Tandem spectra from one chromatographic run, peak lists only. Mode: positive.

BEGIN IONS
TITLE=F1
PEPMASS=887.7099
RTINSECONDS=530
164.9215 84
197.9745 40
216.7475 39
221.9723 41
235.1389 40
247.1286 54
255.1518 36
261.1475 36
265.9666 44
271.9171 46
303.1438 38
333.2082 41
341.9807 36
401.2369 36
407.2903 42
459.0707 36
504.3028 44
588.3666 36
602.3524 39
631.4108 43
632.4049 54
725.1414 37
817.4921 40
883.6475 38
884.6030 38
884.6434 54
884.7597 67
885.6312 100
END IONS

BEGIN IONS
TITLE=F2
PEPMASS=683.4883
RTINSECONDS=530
173.1524 74
174.1645 38
177.0436 36
179.0815 41
214.1495 67
221.1820 36
243.1774 58
271.9163 74
272.7014 37
347.2745 42
362.9300 36
401.2264 56
402.2273 57
403.2579 34
419.6594 34
458.5069 38
543.3790 57
554.3786 36
617.3988 44
617.4295 47
628.1063 34
680.7948 38
680.9697 58
681.3968 50
681.4713 76
681.5206 100
681.5631 61
681.9711 64
END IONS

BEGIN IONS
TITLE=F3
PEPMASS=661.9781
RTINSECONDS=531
109.0995 14
142.9937 17
158.9635 27
226.9493 22
241.1320 15
265.9633 14
273.9211 14
311.2914 16
361.1949 15
375.2225 15
377.2388 19
403.2426 21
459.9046 15
474.5446 19
485.3595 27
592.3915 14
592.4544 26
593.4158 18
593.9219 16
607.4515 15
628.1063 14
638.7567 16
656.7692 17
658.4982 39
658.9650 19
659.4855 100
659.9514 23
660.3468 14
END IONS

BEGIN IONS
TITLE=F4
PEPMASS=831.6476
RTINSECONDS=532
158.9691 33
226.9500 44
259.1346 30
277.1096 51
303.1230 35
321.1694 30
333.2045 31
359.2230 33
361.1969 33
369.2651 32
401.2422 32
485.3608 36
489.8011 41
504.8611 37
545.3426 32
548.3643 30
565.3654 34
571.3485 41
607.4711 31
642.9299 30
687.9948 30
715.4760 35
748.1876 34
803.9933 32
807.8831 33
828.5452 31
828.6204 34
829.5845 100
END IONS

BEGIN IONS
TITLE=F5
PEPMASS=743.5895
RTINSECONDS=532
129.9865 13
156.9541 16
158.9613 17
226.9523 37
265.9616 30
270.9751 16
271.1078 16
288.1549 13
324.0053 15
345.2024 13
401.9384 23
403.2430 22
413.2072 13
419.2644 13
485.2795 27
486.2974 16
632.5497 13
673.4158 13
673.5035 28
699.4667 13
700.4838 13
712.1660 13
712.9941 16
739.5173 13
739.5767 16
740.5120 17
740.5759 20
741.5328 100
END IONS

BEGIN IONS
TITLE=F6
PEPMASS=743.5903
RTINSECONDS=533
139.0733 35
158.9617 45
159.9702 33
167.1108 34
226.9491 48
251.1031 38
260.1115 33
265.9666 33
269.0970 32
281.1359 31
294.9488 38
341.2672 31
342.1605 36
345.1998 46
403.2864 43
485.2930 100
487.3108 50
490.2816 42
541.4006 35
618.8350 33
677.4533 32
698.4865 89
722.7647 38
724.8245 34
725.4976 41
740.5538 52
741.5372 43
741.5494 59
END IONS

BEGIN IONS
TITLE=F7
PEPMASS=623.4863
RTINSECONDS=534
96.9692 12
108.0902 12
111.1152 14
118.0777 13
119.0846 13
131.0820 13
144.9910 17
145.1026 13
155.9641 13
181.9429 14
187.1730 16
199.0938 14
199.1453 13
211.0932 100
213.1005 16
237.1956 13
241.0918 16
255.2078 16
273.1712 13
279.1027 18
311.3279 13
312.3045 13
340.3563 13
363.2141 15
395.3635 21
486.1507 17
620.4858 15
621.4048 13
END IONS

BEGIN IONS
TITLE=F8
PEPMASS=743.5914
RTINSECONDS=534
129.9909 70
164.9178 43
186.9337 52
226.9518 59
265.9599 85
283.1036 45
305.1673 53
315.1841 45
331.2183 63
343.2359 40
403.2643 39
409.2592 44
419.7368 39
429.3203 40
457.3069 60
475.2466 44
483.2670 65
485.2879 100
597.9609 40
699.0011 45
724.8334 41
733.4708 42
739.5732 49
740.0142 41
740.1534 40
741.0164 43
741.5595 77
742.0125 40
END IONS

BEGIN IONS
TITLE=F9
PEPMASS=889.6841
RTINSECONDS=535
129.9877 37
139.0384 27
191.1011 32
226.9529 100
250.1608 24
265.1457 25
265.9643 51
286.1533 24
307.9721 25
318.2360 25
377.2794 31
405.2101 27
447.2333 33
473.2286 33
617.4367 34
629.4099 30
632.4286 40
645.4424 26
667.1091 31
710.4528 29
788.5907 30
813.5565 29
855.5361 28
885.6498 38
886.5055 26
886.6533 56
886.7424 29
887.6589 52
END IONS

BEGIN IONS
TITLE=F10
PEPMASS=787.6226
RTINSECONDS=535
130.1550 18
164.0812 19
221.0962 19
226.9523 51
286.1499 18
300.8940 18
341.1832 19
363.3203 20
379.9144 28
386.2274 19
430.9494 21
445.3891 19
447.8854 20
452.3111 20
514.4052 18
624.4518 21
704.9088 20
725.4681 19
763.8472 18
783.5410 34
783.6060 21
783.8505 52
784.1731 21
784.5411 44
784.6028 32
784.8694 29
785.5651 100
785.6588 21
END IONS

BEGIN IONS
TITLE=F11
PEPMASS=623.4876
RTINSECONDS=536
101.1032 9
105.0725 10
110.0634 9
117.0730 9
133.0959 10
159.1116 10
159.1312 10
189.1618 10
192.8114 10
199.1427 11
211.0941 100
212.0936 22
214.1616 10
216.9211 16
216.9439 12
235.2306 12
241.1902 15
245.9330 10
255.2156 9
275.3285 11
282.1344 9
395.3694 42
396.3698 24
479.3439 9
549.4830 11
603.4691 12
621.3521 11
621.4655 14
END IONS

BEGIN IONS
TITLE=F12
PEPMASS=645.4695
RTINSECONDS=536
121.1137 11
129.9329 11
129.9845 13
142.9368 11
148.1232 11
223.1414 11
225.1093 14
232.9068 11
233.0747 54
285.1721 10
285.2225 11
317.9490 11
332.1566 11
333.1713 11
337.1988 16
345.1953 10
363.2130 11
389.2299 18
390.2424 18
473.2982 10
513.3869 16
574.4523 12
575.5061 11
608.4474 11
628.4509 11
643.4500 37
643.4861 31
645.4636 100
END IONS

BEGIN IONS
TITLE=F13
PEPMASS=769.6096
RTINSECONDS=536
129.9873 66
158.9637 100
217.1197 32
226.9520 92
228.9505 34
229.2816 32
271.1571 45
291.1470 32
294.9441 41
362.9207 60
403.2234 33
429.2739 31
436.3124 34
467.2799 32
485.2833 42
486.2963 56
487.2869 56
487.3259 60
517.3442 37
643.3744 31
700.0136 31
711.5247 36
724.8350 35
726.2457 34
742.8400 32
765.5820 43
766.5690 47
767.5906 66
END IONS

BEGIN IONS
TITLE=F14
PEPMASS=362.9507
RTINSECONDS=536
88.1182 12
124.0175 28
158.9666 56
161.0111 14
163.0742 23
174.9569 20
200.8544 31
224.0692 32
226.9524 100
227.1037 35
243.0970 52
243.1281 21
247.0976 19
249.1524 31
255.9341 28
286.8806 24
295.1459 25
297.1496 15
298.1960 33
301.1427 22
301.1876 20
309.8913 40
345.1436 19
360.2267 18
360.3588 23
361.1987 28
361.2154 33
END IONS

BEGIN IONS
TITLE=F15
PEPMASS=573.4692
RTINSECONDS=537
109.0663 19
119.0839 39
125.1338 18
129.9814 20
133.1027 22
151.0758 21
155.0713 21
155.0887 19
159.1165 18
197.9814 17
254.1935 23
261.1456 100
267.1799 17
275.1537 20
278.1335 21
289.2125 17
301.2046 18
314.1730 18
371.1898 18
411.3558 28
553.3818 20
570.0645 25
570.3621 20
570.4144 22
570.7238 23
571.3152 20
571.4023 19
571.4298 36
END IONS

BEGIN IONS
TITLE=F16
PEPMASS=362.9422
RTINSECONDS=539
47.9983 19
59.8914 16
90.9936 24
96.0978 16
106.8780 15
113.1240 16
129.9872 13
141.9257 12
158.9628 100
161.0211 17
185.9779 15
195.9803 14
211.0964 16
226.0529 12
226.9548 37
243.0977 16
244.1056 15
255.0566 18
289.1821 19
289.7234 12
317.1196 17
318.2006 17
347.1708 14
360.2359 12
361.1490 16
361.1777 15
361.2346 16
361.2621 21
END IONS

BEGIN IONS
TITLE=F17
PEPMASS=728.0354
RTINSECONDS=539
135.9048 15
158.9595 20
215.1491 14
226.9505 21
262.2498 50
265.9622 19
280.2580 19
301.2115 17
338.0901 16
391.3243 14
391.9111 25
438.2749 15
475.2901 16
547.4614 15
593.4585 15
593.5418 16
680.7534 15
685.4330 38
686.4404 28
690.9700 17
698.4848 43
720.9013 17
724.6075 18
724.8347 29
724.9863 19
725.1739 14
725.5078 40
726.4984 100
END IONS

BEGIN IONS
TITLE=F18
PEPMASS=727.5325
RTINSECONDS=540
158.9658 20
226.9523 27
262.2578 27
265.9681 19
350.9530 16
382.1465 16
417.2233 18
539.4045 17
593.4508 24
594.4755 18
628.7645 18
657.4584 19
668.1472 19
685.4315 57
686.4384 27
704.1130 17
706.1381 45
707.1568 25
723.5694 24
724.0001 17
724.1969 22
724.5300 22
724.7253 21
724.8404 53
725.1750 100
725.5088 45
725.5883 23
725.8397 36
END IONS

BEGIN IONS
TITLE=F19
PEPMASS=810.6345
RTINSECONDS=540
99.8513 35
107.9663 35
109.0725 33
129.9885 100
191.0288 37
204.1651 39
221.1170 33
226.9561 51
257.2750 33
265.9582 85
266.9661 58
280.2668 41
329.2525 36
371.1630 34
401.9398 52
442.2513 33
490.3075 56
515.3362 33
549.2355 32
589.4235 38
601.6429 46
622.4178 32
688.0106 33
725.4707 33
741.4905 44
807.5806 66
808.0553 51
808.5645 34
END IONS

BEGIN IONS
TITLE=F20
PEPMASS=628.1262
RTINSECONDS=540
119.9848 68
130.8342 65
138.1348 62
175.9604 72
218.9226 95
289.9164 64
304.1141 65
307.1665 70
317.1980 64
336.9138 66
343.1890 62
345.1948 92
345.2153 77
375.2519 100
408.7807 65
423.7432 69
492.4146 64
524.8813 76
545.3441 80
562.5104 62
575.8158 74
605.1453 70
609.7476 73
624.4469 92
624.5182 74
625.4382 80
625.4882 77
626.4418 74
END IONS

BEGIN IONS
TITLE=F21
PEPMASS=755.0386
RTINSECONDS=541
149.0757 43
158.9650 37
199.0630 32
226.9509 100
227.9585 34
243.9442 33
261.1553 34
270.9703 32
313.2080 34
355.3178 32
365.1324 66
429.3781 33
439.2246 34
501.2940 34
537.9506 36
585.4424 39
587.4506 32
591.4917 38
651.5306 36
687.5152 38
711.3887 69
714.3861 33
724.7507 34
747.8940 33
751.5743 48
752.5216 48
753.4678 37
753.5277 75
END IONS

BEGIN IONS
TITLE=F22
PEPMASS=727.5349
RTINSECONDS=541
226.9469 51
257.2079 26
289.1347 27
331.1785 31
447.2687 37
447.3511 27
474.6615 29
475.2899 27
493.2709 32
519.8181 33
654.9968 30
659.4625 57
685.4311 68
686.4323 82
687.4293 35
690.6889 30
690.9536 41
701.6813 27
705.8303 46
723.4923 32
723.5827 27
724.5107 33
724.5721 50
724.8364 83
725.0060 34
725.1702 94
725.5128 100
725.8318 85
END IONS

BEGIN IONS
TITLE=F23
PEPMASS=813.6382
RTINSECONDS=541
91.9598 41
197.8555 46
226.9506 65
265.9566 57
268.9673 42
281.2330 41
295.9473 40
305.2491 40
350.2567 43
433.2560 37
434.2334 38
471.3128 43
503.2896 54
531.3306 57
535.2971 40
543.4902 37
544.3853 38
557.3557 41
689.5083 37
727.5015 55
728.0442 42
749.5797 45
810.5980 100
810.6874 46
811.0853 41
811.5621 51
811.6149 76
811.7708 49
END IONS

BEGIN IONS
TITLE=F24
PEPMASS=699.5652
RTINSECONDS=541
158.9648 38
179.0629 18
226.9521 100
261.1496 19
311.2903 24
313.1974 20
313.2994 17
362.3430 20
363.0739 18
385.1989 19
389.2464 18
401.2289 24
417.2722 21
418.2220 28
430.2722 17
443.2638 23
455.3103 19
534.8785 17
567.4073 18
589.8676 17
610.4154 21
628.7493 20
631.3699 22
643.3485 19
695.4935 19
695.5798 25
696.5432 21
697.5032 22
END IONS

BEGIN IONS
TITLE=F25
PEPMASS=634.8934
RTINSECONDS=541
109.0974 11
158.9625 21
189.0139 10
189.1589 11
193.1012 13
217.0814 12
223.0847 10
226.9501 100
253.8733 11
315.1607 11
321.1745 21
333.2227 12
348.2260 14
353.1843 12
362.9209 37
366.1478 11
430.9154 19
431.8994 12
533.4216 11
564.5666 13
603.9766 12
609.3792 11
609.4135 11
631.3799 12
631.5001 16
631.9374 11
632.4664 28
632.5363 12
END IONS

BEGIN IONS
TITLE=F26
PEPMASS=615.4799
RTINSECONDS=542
122.0344 13
159.1139 14
177.0092 14
179.0682 13
191.0287 13
192.1049 11
227.1455 15
282.2744 12
301.1424 22
303.1650 11
317.1717 100
318.1741 19
333.1573 13
357.2433 11
360.2150 15
363.2028 12
364.2039 13
416.3175 11
529.4287 12
538.3703 15
564.3823 16
589.7372 13
601.4526 12
612.4855 11
612.9138 14
613.4413 21
613.4796 15
613.6082 12
END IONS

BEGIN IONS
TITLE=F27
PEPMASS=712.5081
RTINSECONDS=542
51.0715 47
173.1570 47
182.9717 43
192.9852 44
232.9029 45
265.9637 100
337.0999 52
343.2138 47
401.2278 45
401.9342 43
418.2226 43
419.3051 45
511.2799 43
545.3834 54
564.0469 54
626.3582 44
641.4806 49
643.5250 45
647.4795 43
665.9231 43
667.7513 44
698.4554 50
698.9500 46
709.5536 73
709.7321 49
710.5806 59
710.8239 48
710.9888 49
END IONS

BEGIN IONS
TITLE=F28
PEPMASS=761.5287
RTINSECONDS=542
175.0328 7
178.1166 7
218.9151 7
226.8845 7
226.9519 28
265.9673 10
421.2323 7
446.2384 7
545.4152 7
592.8163 7
706.8311 7
712.4847 7
721.4930 8
726.9920 8
727.5049 100
728.0082 49
728.5101 35
729.4977 12
736.2030 7
739.5028 7
742.7300 8
757.5654 19
758.5573 16
759.0132 9
759.4426 10
759.5529 23
759.5642 19
759.5825 19
END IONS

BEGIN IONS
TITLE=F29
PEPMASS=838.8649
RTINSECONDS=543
129.9896 14
135.0020 16
146.9779 15
158.9624 23
170.0439 16
226.9508 100
228.9518 14
287.2843 14
333.9632 14
336.9121 14
346.1818 16
362.9236 71
369.4557 14
401.9345 16
430.9126 65
431.9116 14
432.9386 14
475.3674 19
494.1098 14
498.8959 17
508.9348 14
634.8657 18
701.5186 14
769.5783 28
825.3521 14
835.5998 51
836.1605 15
836.5927 15
END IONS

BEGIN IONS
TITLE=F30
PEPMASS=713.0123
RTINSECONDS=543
115.1186 45
129.9847 53
158.9633 35
173.1570 56
178.1060 32
205.0836 35
226.9563 41
232.1961 33
243.9530 32
265.9643 66
266.9520 33
282.9594 33
401.9537 49
430.2625 36
543.3644 40
602.4423 32
631.9639 32
640.4205 37
645.4708 43
647.5423 46
686.8157 35
691.4513 32
709.5566 71
709.9781 39
710.4945 92
710.5556 65
711.0034 37
711.5046 100
END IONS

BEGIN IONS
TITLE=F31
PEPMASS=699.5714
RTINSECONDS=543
108.9353 18
135.0828 14
147.8446 16
149.0197 14
158.9631 28
175.0565 14
185.1352 14
226.9504 100
227.9581 15
307.0929 14
311.2980 29
353.1913 14
355.2498 14
385.1958 18
387.2945 18
388.1873 14
413.2209 16
415.1905 14
417.2295 47
418.2209 22
443.3177 14
499.3441 14
652.6925 17
665.5221 15
673.1312 17
696.5877 19
697.5316 24
697.8876 17
END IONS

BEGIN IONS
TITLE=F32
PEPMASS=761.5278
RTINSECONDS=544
158.9634 6
226.9531 4
252.1966 7
396.1780 5
450.6883 4
469.9438 5
543.9862 4
609.7619 5
628.4799 5
670.0963 5
706.4827 4
712.1422 5
719.4919 6
726.3787 4
726.5087 6
726.9111 5
727.0302 5
727.5060 100
728.0087 78
728.5121 28
729.0112 19
730.4576 6
740.7429 5
746.7791 5
757.5654 6
758.5273 10
758.5792 11
759.5514 11
END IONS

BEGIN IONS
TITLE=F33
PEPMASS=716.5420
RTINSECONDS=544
59.9175 28
173.1508 61
173.1779 27
174.1554 28
214.1496 33
223.0936 26
226.9528 64
236.1920 27
239.9599 28
242.9231 35
243.1801 30
249.1897 26
269.1891 29
312.8419 36
429.2878 29
467.3290 26
697.4680 27
701.4387 26
712.4832 64
712.5240 81
712.8239 32
712.9814 100
713.2540 26
713.4929 82
713.5854 34
713.9818 48
714.2156 29
714.5616 74
END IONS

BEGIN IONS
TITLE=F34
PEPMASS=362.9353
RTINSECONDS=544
90.9765 22
129.0727 30
140.0461 21
149.0368 25
158.9656 100
160.1591 19
163.0663 23
182.1012 33
226.9528 51
233.0758 28
239.8367 17
243.0874 42
243.1339 17
245.9981 20
256.1596 19
260.9881 27
265.0743 20
265.1035 23
279.1591 20
295.0208 23
320.1046 18
325.0978 22
326.9398 23
335.0983 19
361.1288 18
361.1552 18
361.1930 23
361.2341 41
END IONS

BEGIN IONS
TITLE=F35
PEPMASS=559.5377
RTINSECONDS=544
158.9663 61
181.9402 58
207.1050 59
216.9499 55
218.1139 62
226.9536 100
228.9592 56
262.1201 63
273.1448 65
277.1890 58
282.2877 66
285.8336 68
289.1481 63
291.8868 61
336.9939 55
355.0702 63
416.0739 62
418.7269 58
468.7917 62
476.9169 70
489.3610 56
489.8186 83
491.2803 85
500.3582 62
501.4218 78
517.3273 59
556.3830 63
556.5295 56
END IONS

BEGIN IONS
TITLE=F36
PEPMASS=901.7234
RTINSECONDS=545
149.0368 37
158.9686 56
163.0739 40
193.0431 36
226.9505 100
228.1595 33
359.2191 37
365.1505 51
422.8776 37
445.2630 37
559.5211 48
587.4068 38
613.3978 49
621.4107 42
631.4258 57
643.3632 35
644.8522 35
646.4540 33
689.4662 39
795.5349 52
858.4523 41
869.3824 42
873.1545 59
880.0631 35
897.5783 41
899.6293 38
899.6917 49
900.1493 43
END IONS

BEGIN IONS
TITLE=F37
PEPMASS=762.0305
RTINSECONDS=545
226.9481 5
262.2231 4
404.9272 4
422.8889 5
423.1739 5
474.2855 4
475.3199 6
487.2690 5
620.9149 4
707.0217 4
719.8278 4
727.5051 100
728.0088 84
728.1308 5
728.5106 31
728.8298 4
729.0063 13
729.5186 5
729.9915 6
742.4871 4
750.5005 4
754.1331 4
755.3077 4
757.5292 4
758.4861 7
758.5723 12
759.5284 9
759.5710 12
END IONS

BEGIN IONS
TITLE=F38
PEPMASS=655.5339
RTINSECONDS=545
59.9098 48
99.0500 54
149.0197 51
226.9493 51
230.1100 56
233.0758 63
235.1371 69
245.1628 46
247.0909 45
255.9336 47
265.9589 96
271.1043 49
331.1529 48
345.2083 78
358.8196 76
361.2269 90
401.2242 52
427.3042 47
586.4767 56
589.4277 70
595.2307 46
619.4292 59
629.0980 79
653.1349 63
653.4865 100
653.5322 71
653.8314 89
653.9534 46
END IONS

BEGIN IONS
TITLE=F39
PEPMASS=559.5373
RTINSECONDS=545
189.0521 68
202.1044 43
206.1045 52
207.0878 49
217.0783 51
218.9251 44
233.1110 100
247.0971 47
263.1610 49
267.1536 42
277.1856 67
281.3002 58
285.1884 56
286.9879 57
290.1735 45
291.1906 62
304.0583 42
306.1807 43
315.1922 44
335.1746 45
346.9297 45
351.2061 55
401.1928 41
407.0894 66
500.1400 41
556.4214 48
557.3224 43
557.3826 52
END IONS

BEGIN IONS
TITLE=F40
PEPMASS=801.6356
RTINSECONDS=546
57.0675 25
113.0943 27
123.9486 35
158.9619 87
187.1729 30
226.9532 51
324.9328 26
329.2231 25
355.2762 25
392.8994 32
425.2505 33
487.3116 33
503.2936 25
517.2775 36
543.2951 45
545.3580 40
665.0659 26
665.4249 28
667.4373 26
696.4335 28
705.4575 27
729.5783 26
731.0971 25
735.5775 27
769.5656 34
783.8793 61
797.5895 28
799.6198 100
END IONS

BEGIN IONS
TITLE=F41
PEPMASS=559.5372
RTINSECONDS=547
94.0597 70
153.1086 67
158.9683 100
196.8328 86
216.9141 67
263.1641 63
271.2809 98
285.8670 67
289.9091 56
291.2074 70
300.2286 68
303.1849 46
317.1616 56
429.2909 49
430.2762 67
497.3862 58
517.3810 51
529.3411 75
552.3149 60
552.8290 42
552.9740 40
556.3273 72
556.4446 46
557.3221 46
557.3972 65
557.4453 68
557.5005 47
END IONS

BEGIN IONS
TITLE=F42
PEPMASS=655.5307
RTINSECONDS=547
178.0475 48
225.1054 93
226.9519 72
261.1035 87
265.9547 64
297.2654 49
330.1980 53
349.0254 53
361.2314 52
371.2390 49
401.2253 83
403.2418 71
449.3632 53
460.2793 49
503.8154 51
508.5041 54
561.6354 52
573.2267 52
591.5149 51
629.1037 55
629.4318 53
634.0752 54
644.2104 55
652.5193 58
652.9380 85
653.1091 54
653.4731 98
653.5371 100
END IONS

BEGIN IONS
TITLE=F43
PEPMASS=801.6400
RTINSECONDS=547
97.0689 26
158.9685 37
208.0991 26
226.9514 94
255.9494 23
266.9845 23
275.9585 23
301.1147 29
430.9126 25
457.2935 24
466.3059 24
473.2990 24
488.3228 24
515.3118 29
527.4029 26
545.3668 31
546.3561 42
549.3558 25
550.7270 25
615.5053 34
631.4265 30
727.5522 24
784.1960 25
798.5625 23
799.0638 23
799.5355 29
799.6149 100
800.0636 27
END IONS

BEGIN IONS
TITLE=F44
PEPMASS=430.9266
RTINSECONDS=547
54.9026 9
90.9745 11
98.8956 13
146.1906 6
158.9631 62
186.0210 11
197.9727 7
198.0679 5
226.9519 100
227.9491 10
249.7171 5
254.1075 9
261.0168 7
279.1488 10
281.2393 6
284.8726 7
294.9488 5
311.2995 9
312.2791 11
321.1654 11
331.1961 8
365.1358 12
383.1962 7
385.3090 8
389.2380 6
428.3561 9
429.1961 6
429.3286 11
END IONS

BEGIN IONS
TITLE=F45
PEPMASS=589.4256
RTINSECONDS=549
56.9339 36
133.1073 26
180.0355 30
193.0902 27
217.1228 31
226.9544 27
232.1661 38
243.1372 30
249.1728 39
275.1667 40
276.1704 26
281.0764 26
284.0280 26
313.2010 52
335.2296 28
441.1647 26
485.3664 47
516.2292 27
521.4146 61
524.3530 33
580.4060 28
583.4810 26
586.2800 28
586.3956 36
586.4756 30
587.4534 100
587.5493 88
END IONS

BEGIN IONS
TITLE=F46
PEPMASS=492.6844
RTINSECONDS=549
94.0714 58
181.0857 66
181.9457 61
197.9731 53
198.9816 67
218.9136 72
226.9418 47
263.1613 44
267.0857 86
274.1615 56
297.2797 69
307.2119 72
335.1786 64
355.0480 81
357.7397 66
358.1498 44
364.2914 62
369.2232 73
375.1658 50
421.2458 94
442.8705 58
451.3559 78
477.2344 53
489.3613 44
489.4189 50
490.3935 100
END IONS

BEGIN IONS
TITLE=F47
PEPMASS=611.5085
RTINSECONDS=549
124.0750 34
158.9635 32
197.0843 44
217.0463 40
221.1436 32
226.9465 35
300.3149 38
301.1909 46
309.0236 34
329.1660 31
337.1037 31
344.2352 36
359.2270 31
371.1516 44
404.9742 33
463.1259 32
558.1920 39
559.3813 40
585.5580 35
589.7349 36
590.3945 50
590.4621 34
595.4546 32
608.5128 44
608.9426 46
609.4232 77
609.4709 58
609.7488 100
END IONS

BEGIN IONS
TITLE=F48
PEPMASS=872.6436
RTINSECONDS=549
158.9711 16
175.9552 16
184.0790 15
226.9494 100
265.9759 16
362.9285 43
365.1298 31
430.9123 48
430.9554 16
459.3823 21
469.9222 28
483.4057 19
485.3533 15
530.3216 16
546.3268 17
559.3436 28
559.5224 19
566.8944 24
768.5594 24
770.9042 19
806.0362 16
839.0856 17
842.5339 18
868.6724 21
869.6331 17
870.5328 25
870.6373 46
870.7545 31
END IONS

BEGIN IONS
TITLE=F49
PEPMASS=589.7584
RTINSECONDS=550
166.9903 52
226.9635 46
227.9105 54
250.9856 48
252.9712 55
269.8553 52
277.1413 51
303.1959 66
307.1353 49
308.2410 66
313.0849 49
317.2122 48
318.9460 67
327.3249 63
352.8893 48
400.3931 55
420.3647 49
445.2298 57
447.4102 55
557.3701 53
569.4631 55
584.1201 59
586.4156 100
586.4801 67
586.9110 60
587.4094 54
587.5162 51
587.5352 77
END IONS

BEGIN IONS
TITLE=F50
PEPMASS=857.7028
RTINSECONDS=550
122.0301 45
125.1005 34
129.9882 36
165.0560 34
226.9530 45
243.9404 39
265.9659 32
284.9907 47
297.2797 32
311.0193 34
313.9687 37
362.9238 55
379.9107 46
381.2375 31
430.9124 45
498.8978 48
513.3957 31
516.9162 33
619.0292 40
692.4097 38
721.5642 34
790.5179 40
820.5542 36
854.0771 85
854.6023 47
855.0374 53
855.5972 100
855.6398 95
END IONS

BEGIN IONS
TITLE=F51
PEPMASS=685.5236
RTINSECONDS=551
133.1013 5
135.1131 5
158.9635 7
221.0756 5
232.2843 5
239.1201 10
239.1405 16
277.1527 5
307.2676 6
329.2041 5
339.2466 5
342.1684 5
382.3525 5
385.2341 6
401.2290 100
402.2287 25
431.2781 6
469.3605 6
619.4823 5
620.4471 5
621.4675 5
650.9520 5
652.4598 5
662.7711 5
666.7936 5
681.5269 10
682.5345 11
683.5338 12
END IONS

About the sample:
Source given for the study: LapTop
Instrument: maXis
Study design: 47 runs from 96-well plate positions, measured on a maXis instrument.
Data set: LapTop v2
